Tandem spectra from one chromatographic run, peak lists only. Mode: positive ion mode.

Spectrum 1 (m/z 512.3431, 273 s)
BEGIN PEAKS
77.0240; 0.05
95.0821; 0.04
122.0711; 0.19
124.0857; 0.07
131.0697; 1.00
132.0734; 0.05
176.0560; 0.04
203.1270; 0.30
204.1322; 0.05
213.1682; 0.06
235.0711; 0.06
241.0379; 0.05
246.9238; 0.16
267.1778; 0.05
304.9300; 0.10
305.9333; 0.05
307.0630; 0.05
322.0839; 0.05
379.3047; 0.06
384.1016; 0.05
388.2828; 0.24
389.2957; 0.08
397.3094; 0.09
398.3108; 0.06
399.3336; 0.04
415.3046; 0.04
416.3290; 0.05
433.3348; 0.07
448.9826; 0.10
492.3275; 0.09
493.3257; 0.05
495.2750; 0.09
495.3149; 0.06
509.1027; 0.06
509.3479; 0.38
510.3521; 0.33
END PEAKS

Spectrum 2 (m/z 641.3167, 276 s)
BEGIN PEAKS
89.0576; 0.04
124.0731; 0.04
202.1114; 0.03
227.1169; 0.07
229.1318; 0.06
240.1221; 0.04
243.1589; 0.05
258.1400; 0.04
269.1292; 0.07
273.1576; 0.04
284.1508; 0.07
285.1285; 0.04
287.1408; 0.04
299.1266; 0.03
301.1556; 1.00
302.1588; 0.17
303.1338; 0.06
329.1502; 0.06
371.1597; 0.04
401.1781; 0.06
411.1609; 0.04
413.1662; 0.07
415.2526; 0.04
429.1647; 0.15
430.1692; 0.10
431.1778; 0.24
432.1892; 0.10
465.2296; 0.04
516.2348; 0.18
517.2452; 0.12
600.3757; 0.04
612.3251; 0.04
638.4374; 0.07
639.3024; 0.58
639.3964; 0.05
641.3125; 0.30
END PEAKS

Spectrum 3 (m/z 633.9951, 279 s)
BEGIN PEAKS
89.0595; 0.16
91.0659; 0.02
102.0668; 0.05
111.0706; 0.03
117.0873; 0.02
124.0777; 0.08
131.0511; 0.02
133.0837; 0.19
134.0906; 0.03
144.0766; 0.02
146.0936; 0.04
168.1049; 0.04
177.1109; 0.16
178.1156; 0.03
190.1218; 0.05
203.0685; 0.02
221.1385; 0.05
239.1542; 0.02
249.0546; 0.03
287.1787; 0.02
301.1537; 0.04
372.8214; 0.39
375.9623; 0.05
416.8530; 0.06
465.2278; 0.02
544.9124; 0.12
545.9147; 0.05
562.9202; 0.06
591.3233; 0.04
613.3528; 0.02
618.9064; 0.02
630.4494; 0.03
631.3060; 0.04
631.3850; 0.03
632.3229; 0.08
633.9941; 1.00
END PEAKS

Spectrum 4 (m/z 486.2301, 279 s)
BEGIN PEAKS
85.0653; 0.06
126.0919; 0.06
159.0931; 0.06
178.0689; 0.13
190.0310; 0.12
192.0835; 0.07
192.1360; 0.06
196.1183; 0.06
207.1095; 0.08
208.0901; 0.06
213.0766; 0.06
215.1688; 0.07
231.1103; 0.06
239.1824; 0.06
257.0671; 0.06
259.1689; 0.06
294.1841; 0.07
296.0520; 0.11
297.0328; 0.11
336.1781; 0.07
362.1897; 0.07
371.2437; 0.07
372.1795; 0.06
388.2794; 0.14
418.3417; 0.07
427.2700; 0.07
431.1546; 0.10
432.3148; 0.07
461.1885; 0.08
467.2572; 0.08
468.2159; 0.13
483.7854; 0.15
484.2675; 0.10
484.2791; 0.11
484.3383; 0.12
486.2310; 1.00
END PEAKS

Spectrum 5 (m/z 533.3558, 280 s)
BEGIN PEAKS
89.0618; 0.05
100.1122; 0.08
102.0656; 0.05
133.0821; 0.08
144.0624; 0.04
156.0829; 0.06
157.0400; 0.04
157.1027; 0.03
168.0827; 0.04
177.1113; 0.07
185.1344; 0.05
232.1278; 0.03
254.1239; 0.03
272.9341; 0.04
283.2031; 0.04
301.1553; 0.07
355.2657; 0.04
400.3236; 0.04
416.3125; 0.03
445.3113; 0.04
451.3593; 0.06
455.3101; 0.09
456.2948; 0.08
462.3211; 1.00
463.3222; 0.23
464.3264; 0.07
468.3738; 0.03
472.7113; 0.03
474.2949; 0.11
491.9549; 0.03
511.1690; 0.03
515.3009; 0.05
518.2964; 0.08
530.3165; 0.04
531.2803; 0.05
533.3582; 0.67
END PEAKS

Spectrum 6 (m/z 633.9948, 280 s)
BEGIN PEAKS
89.0581; 0.14
124.0750; 0.03
126.0543; 0.04
131.0468; 0.05
133.0836; 0.05
159.0466; 0.04
159.1036; 0.03
173.0934; 0.03
177.1143; 0.05
190.1172; 0.03
217.9258; 0.06
221.0621; 0.03
221.1428; 0.04
229.1351; 0.03
249.0573; 0.08
259.1437; 0.03
265.1631; 0.03
285.1180; 0.03
301.1570; 0.08
314.9570; 0.03
316.1404; 0.03
372.8206; 0.44
373.8272; 0.04
374.9592; 0.03
375.9582; 0.06
416.8459; 0.04
508.3318; 0.03
544.9059; 0.16
545.9189; 0.04
562.9188; 0.04
601.9153; 0.03
614.2984; 0.03
631.3212; 0.04
631.3688; 0.03
632.3212; 0.04
633.9949; 1.00
END PEAKS

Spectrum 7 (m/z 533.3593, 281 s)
BEGIN PEAKS
86.0987; 0.03
94.9967; 0.03
100.1006; 0.03
124.0854; 0.03
135.1230; 0.03
136.0747; 0.04
144.0691; 0.03
177.1141; 0.03
186.1383; 0.04
195.1358; 0.03
199.1316; 0.06
200.1103; 0.03
201.1212; 0.03
223.1050; 0.04
259.1445; 0.04
273.1534; 0.03
300.1986; 0.05
314.1393; 0.03
323.2100; 0.04
374.1171; 0.05
385.1630; 0.03
400.3206; 0.11
402.3295; 0.03
416.3166; 0.04
455.3053; 0.05
462.3217; 1.00
463.2274; 0.03
463.3214; 0.39
464.3290; 0.08
470.3852; 0.03
514.3008; 0.05
515.3110; 0.04
518.2786; 0.04
518.6713; 0.03
531.2936; 0.04
533.3584; 0.84
END PEAKS

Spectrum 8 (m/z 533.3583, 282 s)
BEGIN PEAKS
100.1095; 0.05
104.0511; 0.03
113.0041; 0.03
144.0642; 0.03
147.1161; 0.03
190.1785; 0.02
245.0560; 0.03
246.1965; 0.02
311.2025; 0.03
326.0940; 0.03
338.1838; 0.03
384.6649; 0.04
400.3163; 0.08
401.3245; 0.03
417.3356; 0.03
421.7423; 0.02
430.2403; 0.03
437.3053; 0.03
444.3097; 0.03
462.2480; 0.03
462.3217; 1.00
463.3238; 0.32
464.3255; 0.06
465.3285; 0.03
475.3090; 0.03
484.3250; 0.02
486.3187; 0.02
498.3315; 0.03
513.3273; 0.02
514.2935; 0.11
515.3013; 0.04
517.2706; 0.04
518.1279; 0.03
530.3256; 0.02
531.3644; 0.03
533.3582; 0.68
END PEAKS

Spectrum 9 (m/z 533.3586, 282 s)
BEGIN PEAKS
89.0563; 0.04
102.0670; 0.04
133.0901; 0.06
144.0601; 0.02
156.0154; 0.03
159.1152; 0.03
177.1086; 0.02
181.1155; 0.03
207.1139; 0.02
239.0844; 0.03
253.1233; 0.03
272.9403; 0.03
318.0939; 0.02
320.1397; 0.03
322.1567; 0.02
323.0723; 0.02
357.2750; 0.04
382.4140; 0.03
400.3148; 0.09
401.3092; 0.02
410.2010; 0.04
417.3208; 0.03
429.0736; 0.03
462.3236; 1.00
463.3259; 0.34
464.3272; 0.03
500.3500; 0.02
507.3072; 0.03
511.2105; 0.02
512.2093; 0.02
514.2853; 0.03
515.3026; 0.03
519.3059; 0.04
531.3044; 0.02
531.7043; 0.02
533.3583; 0.88
END PEAKS

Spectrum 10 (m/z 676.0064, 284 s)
BEGIN PEAKS
80.0547; 0.05
87.0430; 0.11
89.0581; 0.23
102.0685; 0.07
117.0946; 0.04
124.0816; 0.08
133.0856; 0.41
134.0873; 0.05
144.0783; 0.06
146.0941; 0.05
155.0983; 0.20
157.1237; 0.05
168.1058; 0.04
177.1125; 0.19
188.1048; 0.08
190.1206; 0.06
199.1261; 0.14
200.1354; 0.05
210.1172; 0.05
212.1309; 0.05
219.1213; 0.04
221.1380; 0.20
232.1341; 0.04
243.1519; 0.05
265.1686; 0.07
281.1061; 0.07
284.1336; 0.04
298.1674; 0.05
309.1911; 0.04
314.0853; 0.06
327.1938; 0.04
398.8382; 0.12
413.7321; 0.05
673.3939; 0.09
673.4607; 0.06
676.0076; 1.00
END PEAKS

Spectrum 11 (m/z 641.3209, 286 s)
BEGIN PEAKS
89.0610; 0.08
102.0672; 0.14
124.0815; 0.12
133.0862; 0.20
146.0934; 0.08
168.1036; 0.14
177.1106; 0.13
199.1235; 0.08
221.1307; 0.09
227.1210; 0.07
241.1344; 0.07
242.1410; 0.11
257.1293; 0.10
267.1353; 0.09
273.1581; 0.11
288.1468; 0.08
289.1589; 0.07
301.1552; 1.00
302.1568; 0.17
303.1395; 0.06
303.1607; 0.08
328.1436; 0.12
329.1401; 0.07
353.1435; 0.08
371.1639; 0.16
383.1580; 0.07
401.1681; 0.07
413.1735; 0.06
429.1631; 0.42
430.1663; 0.08
431.1810; 0.46
432.1920; 0.16
516.2336; 0.74
517.2397; 0.20
639.3001; 0.84
641.3203; 0.74
END PEAKS

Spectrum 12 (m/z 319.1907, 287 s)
BEGIN PEAKS
86.0596; 0.06
111.0762; 0.05
119.0910; 0.05
123.0792; 0.07
123.1156; 0.05
124.0759; 0.13
145.0992; 0.09
149.0949; 0.16
165.0915; 1.00
166.0975; 0.08
170.0691; 0.06
174.1040; 0.07
175.0889; 0.06
176.0846; 0.05
177.0962; 0.10
177.1295; 0.06
184.0364; 0.05
187.1150; 0.11
188.0847; 0.06
189.0917; 0.12
191.0824; 0.07
191.1039; 0.17
194.0997; 0.06
202.1011; 0.07
203.1057; 0.32
204.1044; 0.05
205.0863; 0.07
209.1270; 0.07
226.1115; 0.06
273.1864; 0.11
283.1701; 0.27
284.1777; 0.08
301.1785; 0.91
302.0858; 0.06
302.1490; 0.07
319.1920; 0.65
END PEAKS

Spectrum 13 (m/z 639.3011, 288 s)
BEGIN PEAKS
87.0424; 0.13
89.0584; 0.14
117.0909; 0.07
124.0801; 0.33
133.0852; 0.29
146.0938; 0.12
155.0957; 0.11
168.1078; 0.09
177.1138; 0.20
190.1132; 0.06
199.1270; 0.06
212.1330; 0.06
214.1211; 0.06
221.1398; 0.06
242.1369; 0.09
243.1511; 0.08
255.1520; 0.08
257.1312; 0.06
271.1419; 0.08
273.1601; 0.07
300.1446; 0.07
301.1538; 0.81
302.1594; 0.11
328.1384; 0.07
355.2646; 0.08
372.8221; 0.07
373.2747; 0.09
413.1717; 0.11
429.1642; 0.29
430.1643; 0.09
431.1809; 0.37
516.2330; 0.25
635.9970; 0.06
637.2908; 0.16
637.3426; 0.07
639.3059; 1.00
END PEAKS

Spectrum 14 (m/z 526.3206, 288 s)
BEGIN PEAKS
87.0414; 0.07
89.0580; 0.08
108.0090; 0.06
116.0528; 0.06
133.0841; 0.07
144.1842; 0.05
152.0378; 0.88
153.0357; 0.09
154.0314; 0.07
195.0682; 0.06
201.0683; 0.05
257.1296; 0.07
258.1271; 0.05
269.1378; 0.07
271.1491; 0.09
273.1219; 0.11
277.1242; 0.05
285.1217; 0.05
298.7159; 0.05
379.2536; 0.08
383.3314; 0.06
399.3655; 0.05
410.2601; 0.05
435.3276; 0.05
467.2934; 0.05
477.3211; 0.06
482.3345; 0.07
489.2970; 0.05
492.7764; 0.06
508.3066; 0.26
509.3105; 0.12
510.3269; 0.05
523.2035; 0.08
523.3550; 0.07
524.3413; 0.05
526.3210; 1.00
END PEAKS

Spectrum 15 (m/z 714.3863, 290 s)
BEGIN PEAKS
80.0563; 0.05
89.0591; 0.24
102.0667; 0.08
124.0804; 0.07
133.0850; 0.16
146.0920; 0.06
166.0894; 0.06
168.1068; 0.04
177.1122; 0.19
199.1240; 0.05
219.1259; 0.04
221.1326; 0.09
243.1503; 0.05
265.1667; 0.05
294.1496; 0.05
301.1553; 0.14
302.1540; 0.05
331.1671; 0.04
388.2047; 0.05
391.1851; 0.08
392.1936; 0.07
393.1955; 0.04
406.2168; 0.07
446.2208; 0.04
464.2167; 0.79
465.2214; 0.22
466.2315; 0.25
467.2374; 0.13
468.2565; 0.04
518.2966; 0.04
589.2313; 0.05
589.3024; 1.00
590.3040; 0.43
591.3161; 0.47
592.3176; 0.20
714.3855; 0.87
END PEAKS

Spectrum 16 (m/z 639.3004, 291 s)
BEGIN PEAKS
80.0548; 0.07
87.0422; 0.08
89.0579; 0.23
102.0699; 0.10
113.0590; 0.07
117.0908; 0.08
124.0809; 0.27
133.0852; 0.31
144.0782; 0.07
146.0944; 0.12
166.0857; 0.12
168.1048; 0.19
177.1130; 0.16
199.1235; 0.10
213.1388; 0.08
221.1346; 0.10
256.9770; 0.07
257.1288; 0.15
265.1674; 0.09
273.1633; 0.09
285.1273; 0.09
291.1666; 0.07
301.1556; 0.61
302.1545; 0.11
303.1371; 0.09
328.1394; 0.09
329.1505; 0.09
401.1715; 0.07
429.1667; 0.44
430.1703; 0.17
431.1813; 0.35
432.1873; 0.06
516.2327; 0.17
636.0145; 0.09
637.2822; 0.22
639.3032; 1.00
END PEAKS

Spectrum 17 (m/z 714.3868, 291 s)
BEGIN PEAKS
80.0552; 0.03
87.0425; 0.04
89.0582; 0.14
102.0683; 0.07
117.0888; 0.03
124.0788; 0.07
133.0841; 0.26
146.0939; 0.08
155.0983; 0.04
168.1095; 0.03
177.1131; 0.10
187.0954; 0.03
199.1248; 0.05
221.1379; 0.08
241.1329; 0.04
243.1585; 0.04
265.1680; 0.05
289.1642; 0.03
301.1548; 0.09
302.1661; 0.03
333.1818; 0.04
392.2022; 0.07
404.1962; 0.04
406.2177; 0.05
420.2243; 0.03
421.2126; 0.03
464.2188; 0.53
465.2221; 0.14
466.2358; 0.08
531.3094; 0.03
571.2879; 0.03
589.3004; 0.70
590.3067; 0.35
591.3180; 0.37
592.3210; 0.13
714.3865; 1.00
END PEAKS

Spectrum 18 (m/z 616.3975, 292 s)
BEGIN PEAKS
80.0541; 0.50
87.0424; 0.27
89.0587; 1.00
102.0668; 0.42
124.0791; 0.61
133.0848; 0.54
146.0935; 0.37
155.0992; 0.48
168.1072; 0.28
177.1120; 0.40
204.9735; 0.51
212.9133; 0.40
221.1372; 0.29
245.9352; 0.78
246.9209; 0.48
247.9336; 0.53
269.9360; 0.29
287.9416; 0.36
289.9420; 0.26
309.9548; 0.26
331.9501; 0.35
336.9471; 0.25
349.9655; 0.38
393.9695; 0.34
411.9851; 0.24
413.2363; 0.24
413.9757; 0.42
442.3357; 0.31
455.9863; 0.32
475.9930; 0.33
477.9945; 0.31
511.2073; 0.56
539.9946; 0.44
558.0109; 0.38
613.3333; 0.26
616.3959; 0.81
END PEAKS

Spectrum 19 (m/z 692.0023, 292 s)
BEGIN PEAKS
80.0532; 0.22
87.0428; 0.18
89.0582; 0.58
102.0671; 0.53
107.0685; 0.10
113.0584; 0.12
117.0905; 0.14
124.0783; 0.43
131.0693; 0.13
133.0856; 1.00
144.0784; 0.07
146.0938; 0.35
155.0994; 0.23
166.0886; 0.09
175.0992; 0.07
177.1109; 0.47
185.7825; 0.08
190.1188; 0.11
198.0775; 0.07
199.1254; 0.19
199.1472; 0.06
210.1173; 0.07
212.1335; 0.13
221.1364; 0.49
232.1284; 0.06
243.1511; 0.11
265.1634; 0.11
283.1783; 0.07
298.1789; 0.06
372.8246; 0.08
398.8368; 0.15
527.3045; 0.06
570.3295; 0.09
580.3033; 0.07
689.4248; 0.07
691.9955; 0.43
END PEAKS

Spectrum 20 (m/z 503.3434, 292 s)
BEGIN PEAKS
87.0885; 0.10
89.0516; 0.11
102.0681; 0.16
107.1171; 0.10
124.0770; 0.09
133.0858; 0.09
145.1024; 0.15
148.0029; 0.17
149.0949; 0.15
162.1074; 0.10
183.1160; 0.09
191.1059; 0.10
221.9153; 0.10
248.1322; 0.10
262.1498; 0.12
268.1767; 0.12
349.2126; 0.11
384.2505; 0.10
388.2867; 0.30
389.2920; 0.12
402.2610; 0.12
424.2325; 0.11
432.2470; 0.15
432.3090; 1.00
433.3145; 0.70
439.2329; 0.10
442.2445; 0.23
456.1789; 0.09
460.2536; 0.20
484.2922; 0.14
485.3112; 0.14
488.2407; 0.22
489.2484; 0.11
501.2163; 0.11
501.3345; 0.22
503.3504; 0.80
END PEAKS

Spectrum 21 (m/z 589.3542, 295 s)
BEGIN PEAKS
80.0530; 0.04
87.0420; 0.02
89.0590; 0.08
102.0680; 0.06
111.0726; 0.01
120.0775; 0.01
124.0776; 0.09
131.0710; 0.04
132.0725; 0.01
133.0848; 0.07
136.0775; 0.02
146.0938; 0.04
154.0369; 0.01
155.0989; 0.06
166.0897; 0.02
168.1043; 0.02
177.1104; 0.06
180.1010; 0.42
199.1274; 0.01
203.1279; 0.02
211.1241; 0.02
221.1380; 0.03
225.1384; 0.01
243.1533; 0.02
265.1672; 0.02
301.1719; 0.02
303.1703; 0.35
343.1692; 0.08
344.1710; 0.04
468.2482; 0.08
469.2489; 0.02
531.3496; 0.04
532.3528; 0.02
587.2934; 0.01
587.3541; 0.02
589.3549; 1.00
END PEAKS

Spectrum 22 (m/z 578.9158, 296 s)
BEGIN PEAKS
87.0439; 0.02
89.0599; 0.04
102.0661; 0.05
124.0848; 0.03
133.0845; 0.04
146.0943; 0.04
147.0429; 0.22
148.0480; 0.03
177.1129; 0.02
181.0662; 0.04
189.0903; 0.17
208.0509; 0.03
209.0589; 0.08
217.9229; 0.10
236.0446; 0.04
237.0548; 0.29
238.0550; 0.03
245.9161; 0.03
265.0491; 0.78
266.0527; 0.16
372.8211; 1.00
373.8214; 0.07
386.8763; 0.02
390.9423; 0.07
391.9530; 0.28
392.9555; 0.06
518.8596; 0.03
560.9040; 0.44
561.9130; 0.09
578.9159; 0.13
END PEAKS

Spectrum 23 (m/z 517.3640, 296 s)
BEGIN PEAKS
400.3203; 0.03
428.3112; 0.02
446.3271; 1.00
447.3307; 0.32
448.3315; 0.05
517.3640; 0.30
END PEAKS

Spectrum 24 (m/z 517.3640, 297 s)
BEGIN PEAKS
428.3153; 0.02
446.3264; 1.00
447.3285; 0.35
448.3355; 0.05
517.3633; 0.49
END PEAKS

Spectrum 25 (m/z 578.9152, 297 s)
BEGIN PEAKS
80.0534; 0.03
89.0571; 0.03
124.0794; 0.03
133.0853; 0.12
146.0951; 0.03
147.0446; 0.23
148.0470; 0.04
175.0338; 0.02
177.1113; 0.05
181.0671; 0.07
189.0863; 0.10
208.0516; 0.04
209.0583; 0.11
217.9214; 0.18
221.1330; 0.03
237.0528; 0.18
243.1600; 0.03
245.9173; 0.06
264.0410; 0.03
265.0487; 0.88
266.0511; 0.19
287.1526; 0.03
358.8388; 0.03
363.9617; 0.02
372.8209; 1.00
373.8232; 0.11
390.9441; 0.07
391.9560; 0.45
392.9615; 0.06
518.8520; 0.05
560.9062; 0.41
561.9037; 0.12
576.3331; 0.03
577.0247; 0.03
577.2963; 0.03
578.9214; 0.18
END PEAKS

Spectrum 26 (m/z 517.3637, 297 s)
BEGIN PEAKS
400.3205; 0.02
446.3262; 1.00
447.3298; 0.31
448.3346; 0.05
517.3633; 0.51
END PEAKS

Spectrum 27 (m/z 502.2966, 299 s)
BEGIN PEAKS
89.0585; 0.07
119.0827; 0.05
138.0943; 0.04
141.0690; 0.04
189.0917; 0.04
192.0777; 0.06
197.1361; 0.05
203.1845; 0.04
204.0807; 0.04
217.0969; 0.04
273.0504; 0.04
287.1536; 0.05
289.2047; 0.04
303.2245; 0.06
305.2358; 0.08
339.2434; 0.05
344.1563; 0.05
382.2048; 0.06
402.2893; 0.04
417.1730; 0.04
424.2238; 0.05
425.1548; 0.06
434.1937; 0.05
438.2832; 0.04
455.3199; 0.04
456.2873; 0.11
462.2596; 0.10
464.2952; 0.08
479.2386; 0.04
484.2611; 0.06
485.2172; 0.04
488.2423; 0.12
499.1581; 0.05
499.2079; 0.08
500.3342; 0.05
502.3016; 1.00
END PEAKS

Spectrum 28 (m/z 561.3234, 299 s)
BEGIN PEAKS
80.0511; 0.13
87.0462; 0.10
106.0660; 0.22
133.0873; 0.20
146.0905; 0.10
163.1110; 0.11
166.0884; 0.10
175.1394; 0.13
177.1064; 0.10
223.0951; 0.12
252.0750; 0.09
279.1908; 0.15
291.1354; 0.14
310.2583; 0.12
324.1398; 0.18
329.6973; 0.09
371.6504; 0.10
379.0329; 0.10
409.1776; 0.14
416.9275; 0.13
420.1222; 0.09
437.2367; 0.10
458.4274; 0.13
458.4860; 0.10
488.3326; 0.10
495.3549; 0.11
522.3398; 0.13
525.2930; 0.11
530.7455; 0.11
540.3242; 0.11
544.2977; 0.13
545.3300; 0.10
558.9471; 0.11
559.3293; 0.13
559.3674; 0.11
561.3317; 1.00
END PEAKS

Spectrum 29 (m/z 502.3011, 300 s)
BEGIN PEAKS
104.0179; 0.04
112.0698; 0.04
115.0372; 0.04
121.1028; 0.04
123.0783; 0.04
130.0830; 0.08
133.0856; 0.07
159.1286; 0.04
162.1388; 0.06
191.1451; 0.04
199.1500; 0.04
206.1000; 0.04
280.2124; 0.05
284.1219; 0.04
293.6911; 0.08
303.2372; 0.08
327.2017; 0.04
338.2538; 0.04
342.1225; 0.05
347.2691; 0.04
362.6645; 0.05
404.7484; 0.06
417.2573; 0.04
426.2947; 0.04
440.3183; 0.05
441.4825; 0.04
444.3139; 0.12
444.3495; 0.04
445.3106; 0.10
449.3344; 0.05
456.3094; 0.06
468.1483; 0.05
486.3633; 0.04
488.3173; 0.05
500.3361; 0.05
502.2993; 1.00
END PEAKS

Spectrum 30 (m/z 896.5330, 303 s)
BEGIN PEAKS
89.0586; 0.04
122.1078; 0.04
133.0861; 0.07
183.0870; 0.03
199.1471; 0.04
332.2401; 0.03
365.1904; 0.03
396.2455; 0.04
424.2263; 0.07
440.2934; 0.04
442.2415; 0.08
444.2568; 0.03
452.2271; 0.07
453.2317; 0.04
460.2531; 0.05
461.2554; 0.03
462.2643; 0.05
464.2861; 0.03
470.2332; 0.15
488.2506; 0.21
505.2504; 0.05
506.2562; 1.00
507.2578; 0.32
507.7573; 0.03
508.2497; 0.07
508.7617; 0.03
509.2641; 0.05
511.3378; 0.03
697.0281; 0.03
737.4123; 0.04
744.8287; 0.03
745.4301; 0.03
876.4763; 0.03
880.5829; 0.03
893.5369; 0.04
896.5209; 0.05
END PEAKS

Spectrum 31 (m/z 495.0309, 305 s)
BEGIN PEAKS
165.0896; 0.05
173.0936; 0.10
189.1201; 0.03
193.0629; 0.05
206.0760; 0.04
221.0560; 0.21
222.0645; 0.06
232.0516; 0.03
233.0613; 0.03
234.0710; 0.05
235.0705; 0.07
245.9294; 0.03
246.9239; 0.44
249.0505; 0.10
250.0623; 0.04
261.0592; 0.03
262.0591; 0.09
263.0702; 0.09
264.0850; 0.03
290.9503; 0.03
304.9303; 1.00
305.9353; 0.08
307.0623; 0.03
308.0684; 0.14
309.0684; 0.07
388.9647; 0.03
423.3236; 0.03
434.9761; 0.06
441.3459; 0.04
457.2854; 0.03
475.7615; 0.03
477.0244; 0.50
478.0219; 0.10
479.3245; 0.03
493.2766; 0.05
495.0331; 0.14
END PEAKS

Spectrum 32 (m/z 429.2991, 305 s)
BEGIN PEAKS
110.0993; 0.16
119.0842; 0.28
133.0620; 0.47
137.1211; 0.16
146.0677; 0.16
149.1342; 0.32
163.1052; 0.19
169.1208; 0.17
175.1088; 0.16
180.0261; 0.16
189.1385; 0.24
195.1168; 0.23
199.1458; 0.38
202.9640; 0.17
215.1768; 0.17
219.1030; 0.29
229.1953; 0.17
241.1588; 0.17
242.1688; 0.16
248.8982; 0.20
286.1920; 0.95
287.1979; 0.22
297.1235; 0.31
337.1803; 0.20
337.2634; 0.21
355.2678; 1.00
373.2715; 0.38
377.7262; 0.21
387.2271; 0.19
391.3000; 0.20
393.2777; 0.51
395.2998; 0.25
398.7708; 0.20
410.7045; 0.20
411.2937; 0.48
413.3023; 0.62
END PEAKS

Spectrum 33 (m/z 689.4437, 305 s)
BEGIN PEAKS
80.0534; 0.05
86.0946; 0.17
89.0566; 0.12
111.0828; 0.05
133.0858; 0.10
146.0921; 0.06
151.1109; 0.09
159.1175; 0.11
171.1105; 0.07
187.1495; 0.05
199.1475; 0.06
237.1582; 0.06
283.2671; 0.05
297.2848; 0.06
301.1559; 0.05
319.2405; 0.09
337.2371; 0.07
355.2622; 1.00
356.2652; 0.30
372.8192; 0.10
373.2739; 0.88
373.8235; 0.07
374.2752; 0.16
375.2860; 0.06
388.2517; 0.07
391.2837; 0.24
393.2370; 0.08
398.7937; 0.07
398.8360; 0.15
409.2284; 0.05
427.3315; 0.05
448.2669; 0.06
665.4106; 0.06
686.3341; 0.09
687.3060; 0.06
687.4021; 0.08
END PEAKS

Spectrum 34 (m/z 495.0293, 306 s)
BEGIN PEAKS
121.1005; 0.05
131.0469; 0.04
139.0730; 0.04
165.0836; 0.04
166.0792; 0.04
173.0914; 0.04
173.1084; 0.04
179.1079; 0.04
189.1294; 0.04
206.0704; 0.07
221.0570; 0.14
233.0587; 0.04
234.0683; 0.22
246.9259; 0.52
247.9267; 0.07
249.0414; 0.06
250.0563; 0.04
262.0601; 0.15
264.0702; 0.04
301.1726; 0.05
304.9283; 1.00
305.9338; 0.13
308.0639; 0.10
388.9699; 0.06
399.3239; 0.07
400.3202; 0.05
443.3429; 0.05
459.3606; 0.04
471.1803; 0.04
477.0153; 0.54
478.0266; 0.17
480.3246; 0.04
492.3591; 0.05
493.2351; 0.04
493.2796; 0.04
495.0288; 0.16
END PEAKS

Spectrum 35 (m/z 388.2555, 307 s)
BEGIN PEAKS
119.0849; 0.03
121.0623; 0.02
145.0998; 0.16
147.1171; 0.04
159.1169; 0.04
163.1112; 0.05
169.0991; 0.03
177.1274; 0.03
187.1461; 0.04
195.1198; 0.02
197.1333; 0.05
199.1455; 0.03
200.1557; 0.02
201.1627; 0.02
209.1309; 0.03
211.1533; 0.02
213.1624; 0.03
229.1553; 0.05
239.1779; 0.05
249.1600; 0.03
253.1941; 0.06
267.1749; 0.02
293.1878; 0.05
299.2044; 0.04
305.2263; 0.11
311.2039; 0.02
323.2363; 0.53
324.2396; 0.14
325.2526; 0.03
333.2207; 0.05
334.2285; 0.04
351.2306; 0.30
352.2350; 0.06
369.2416; 1.00
370.2457; 0.21
371.2508; 0.04
END PEAKS

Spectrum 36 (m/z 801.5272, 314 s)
BEGIN PEAKS
411.2505; 1.00
412.2537; 0.27
413.2642; 0.20
414.2678; 0.05
799.5139; 0.06
801.5250; 0.04
END PEAKS

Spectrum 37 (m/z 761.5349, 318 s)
BEGIN PEAKS
119.0853; 0.03
121.1022; 0.02
143.0808; 0.03
145.0979; 0.04
147.1165; 0.10
148.1211; 0.02
149.1312; 0.02
161.1333; 0.03
163.1149; 0.02
185.1316; 0.03
187.1503; 0.03
199.1494; 0.06
213.1618; 0.05
259.1585; 0.02
301.2211; 0.02
307.2449; 0.05
308.2551; 0.02
317.2274; 0.02
325.2531; 0.50
326.2512; 0.05
335.2337; 0.07
336.2416; 0.02
353.2491; 0.19
354.2521; 0.02
355.2608; 0.14
371.2573; 1.00
372.2625; 0.21
373.2725; 0.18
374.2834; 0.08
377.2300; 0.02
389.0825; 0.02
389.2675; 0.77
390.2727; 0.25
411.2909; 0.05
437.1982; 0.02
END PEAKS

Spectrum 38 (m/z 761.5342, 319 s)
BEGIN PEAKS
98.9978; 0.05
133.0986; 0.06
145.0992; 0.07
147.1174; 0.07
161.1366; 0.05
173.1303; 0.05
187.1412; 0.05
211.1458; 0.08
259.1796; 0.05
285.1856; 0.07
307.2428; 0.06
308.2447; 0.05
311.1946; 0.09
325.2529; 0.56
326.2553; 0.11
327.2252; 0.06
335.2340; 0.11
336.2437; 0.05
337.2505; 0.06
353.2440; 0.05
354.2744; 0.05
355.2607; 0.32
371.1584; 0.05
371.2569; 1.00
372.2579; 0.28
373.2750; 0.24
374.2403; 0.05
374.2732; 0.08
388.2714; 0.05
389.2686; 0.89
390.2750; 0.08
411.2863; 0.27
412.2523; 0.05
412.3002; 0.05
429.2976; 0.06
445.7645; 0.05
END PEAKS

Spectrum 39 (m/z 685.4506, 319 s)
BEGIN PEAKS
109.1017; 0.02
121.1005; 0.03
124.0804; 0.03
131.0835; 0.05
135.1173; 0.03
159.1109; 0.02
161.1338; 0.04
173.1306; 0.03
181.1224; 0.02
185.1336; 0.04
199.1479; 0.10
211.1483; 0.03
213.1637; 0.07
227.1763; 0.04
241.1935; 0.06
247.1686; 0.04
249.1819; 0.02
254.2486; 0.20
255.2546; 0.03
261.1823; 0.08
267.2080; 0.02
272.2588; 0.11
274.2754; 0.02
301.1542; 0.03
303.2367; 0.03
337.2508; 0.10
338.2605; 0.03
355.2637; 1.00
356.2671; 0.26
357.2705; 0.06
371.2503; 0.04
373.2726; 0.85
374.2760; 0.24
389.2663; 0.04
456.3531; 0.05
456.7862; 0.03
END PEAKS

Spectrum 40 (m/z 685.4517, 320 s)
BEGIN PEAKS
133.0860; 0.05
147.1155; 0.06
159.1102; 0.04
161.1294; 0.04
177.1133; 0.05
195.1269; 0.03
199.1460; 0.11
201.1627; 0.03
213.1628; 0.04
217.1689; 0.03
227.1778; 0.09
229.1549; 0.04
241.1926; 0.07
245.1575; 0.06
254.2467; 0.12
255.2058; 0.03
261.1825; 0.10
264.1324; 0.03
271.1520; 0.03
272.2586; 0.10
293.1837; 0.03
295.1770; 0.03
335.2415; 0.04
337.2571; 0.06
338.2516; 0.03
339.2570; 0.04
355.2633; 1.00
356.2668; 0.35
357.1519; 0.07
371.2649; 0.05
373.2741; 0.68
374.2743; 0.22
375.2798; 0.10
653.9904; 0.03
681.4925; 0.03
683.3172; 0.04
END PEAKS

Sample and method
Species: Homo sapiens
Mass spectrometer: maXis impact HD
Extract: 90% ethanol-water
Material: stool (fecal swab)
Method: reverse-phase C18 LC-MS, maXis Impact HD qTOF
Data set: American Gut Phase 1 - Metabolomics
